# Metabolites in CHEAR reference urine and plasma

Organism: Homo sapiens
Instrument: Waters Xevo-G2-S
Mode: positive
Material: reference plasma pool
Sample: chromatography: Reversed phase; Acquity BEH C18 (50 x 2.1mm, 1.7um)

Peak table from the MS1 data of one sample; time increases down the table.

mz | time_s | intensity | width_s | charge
160.962 | 192 | 1.8e2 | 9 | -
146.061 | 193 | 8.2e2 | 21 | -
157.085 | 193 | 3.9e2 | 10 | -
411.024 | 193 | 3.3e2 | 21 | -
155.070 | 193 | 3.2e2 | 13 | -
390.079 | 194 | 4.6e2 | 22 | -
575.755 | 194 | 4.0e2 | 13 | -
541.082 | 194 | 3.0e2 | 22 | -
261.130 | 194 | 2.1e2 | 10 | -
275.056 | 196 | 9.0e2 | 10 | -
287.891 | 196 | 3.5e2 | 11 | -
754.201 | 196 | 2.7e2 | 4 | -
218.025 | 198 | 1.3e3 | 7 | -
259.052 | 198 | 1.2e3 | 5 | -
236.034 | 198 | 1.0e3 | 9 | -
376.934 | 198 | 9.3e2 | 46 | -
586.052 | 198 | 3.1e2 | 17 | -
255.063 | 198 | 3.0e2 | 12 | -
523.094 | 198 | 2.6e2 | 16 | -
836.110 | 198 | 2.2e2 | 14 | -
236.038 | 199 | 1.1e3 | 10 | -
278.057 | 199 | 4.4e2 | 6 | -
275.003 | 199 | 3.3e2 | 23 | -
255.947 | 199 | 3.0e2 | 11 | -
312.006 | 200 | 1.5e3 | 203 | -
174.956 | 200 | 9.4e2 | 45 | -
251.057 | 200 | 6.5e2 | 7 | -
249.022 | 200 | 5.9e2 | 7 | -
381.984 | 200 | 3.9e2 | 11 | -
598.054 | 200 | 3.0e2 | 12 | -
191.962 | 200 | 2.8e2 | 10 | -
140.069 | 200 | 2.6e2 | 16 | -
201.991 | 200 | 2.0e2 | 9 | -
337.953 | 200 | 1.9e2 | 4 | -
327.981 | 201 | 6.1e2 | 14 | -
176.951 | 201 | 4.9e2 | 20 | -
1114.556 | 201 | 4.1e2 | 12 | -
776.183 | 201 | 3.8e2 | 31 | -
298.029 | 201 | 2.9e2 | 6 | -
563.069 | 201 | 2.5e2 | 7 | -
259.028 | 202 | 1.1e3 | 91 | -
622.069 | 202 | 2.5e2 | 17 | -
170.119 | 203 | 6.2e2 | 5 | -
392.040 | 203 | 5.7e2 | 16 | -
237.078 | 203 | 4.8e2 | 25 | -
547.104 | 203 | 4.7e2 | 10 | -
282.906 | 203 | 2.8e2 | 12 | -
575.062 | 203 | 2.4e2 | 9 | -
112.076 | 204 | 8.4e2 | 7 | -
205.961 | 204 | 4.4e2 | 14 | -
99.513 | 204 | 3.4e2 | 25 | -
436.886 | 204 | 3.0e2 | 13 | -
408.968 | 204 | 2.6e2 | 12 | -
186.019 | 205 | 4.7e2 | 52 | -
90.526 | 205 | 4.3e2 | 20 | -
140.992 | 205 | 4.2e2 | 18 | -
158.003 | 205 | 3.5e2 | 34 | -
195.039 | 205 | 2.9e2 | 5 | -
431.933 | 205 | 2.8e2 | 8 | -
97.992 | 205 | 2.6e2 | 7 | -
316.917 | 205 | 2.5e2 | 8 | -
195.933 | 205 | 2.5e2 | 7 | -
351.984 | 206 | 5.5e2 | 7 | -
196.510 | 206 | 3.8e2 | 10 | -
377.049 | 206 | 3.5e2 | 25 | -
173.082 | 206 | 3.1e2 | 12 | -
776.176 | 206 | 3.0e2 | 8 | -
224.125 | 206 | 2.6e2 | 13 | -
557.049 | 206 | 2.4e2 | 14 | -
601.246 | 207 | 4.2e2 | 7 | -
622.060 | 207 | 3.0e2 | 19 | -
601.016 | 207 | 2.7e2 | 12 | -
671.962 | 207 | 2.5e2 | 21 | -
294.859 | 207 | 2.4e2 | 9 | -
188.109 | 208 | 5.3e2 | 6 | -
614.004 | 208 | 3.8e2 | 14 | -
600.085 | 208 | 2.3e2 | 15 | -
292.026 | 209 | 5.2e2 | 23 | -
104.107 | 209 | 4.7e2 | 15 | -
171.104 | 209 | 4.5e2 | 26 | -
436.892 | 209 | 3.7e2 | 16 | -
673.960 | 209 | 3.6e2 | 6 | -
301.076 | 209 | 3.5e2 | 11 | -
569.076 | 210 | 9.7e2 | 43 | 1
278.891 | 210 | 5.0e2 | 25 | -
503.121 | 210 | 4.2e2 | 12 | -
434.893 | 210 | 4.1e2 | 4 | -
175.031 | 210 | 4.1e2 | 36 | -
327.986 | 210 | 3.9e2 | 13 | -
173.979 | 210 | 3.6e2 | 15 | -
308.886 | 210 | 3.2e2 | 8 | -
155.072 | 210 | 3.2e2 | 5 | -
1135.566 | 210 | 2.9e2 | 7 | -
335.011 | 210 | 2.6e2 | 35 | -
556.216 | 211 | 7.6e2 | 10 | -
195.522 | 211 | 6.6e2 | 8 | -
1135.525 | 211 | 5.9e2 | 12 | -
352.988 | 211 | 3.0e2 | 10 | -
280.096 | 212 | 9.6e2 | 12 | -
386.967 | 212 | 5.6e2 | 7 | -
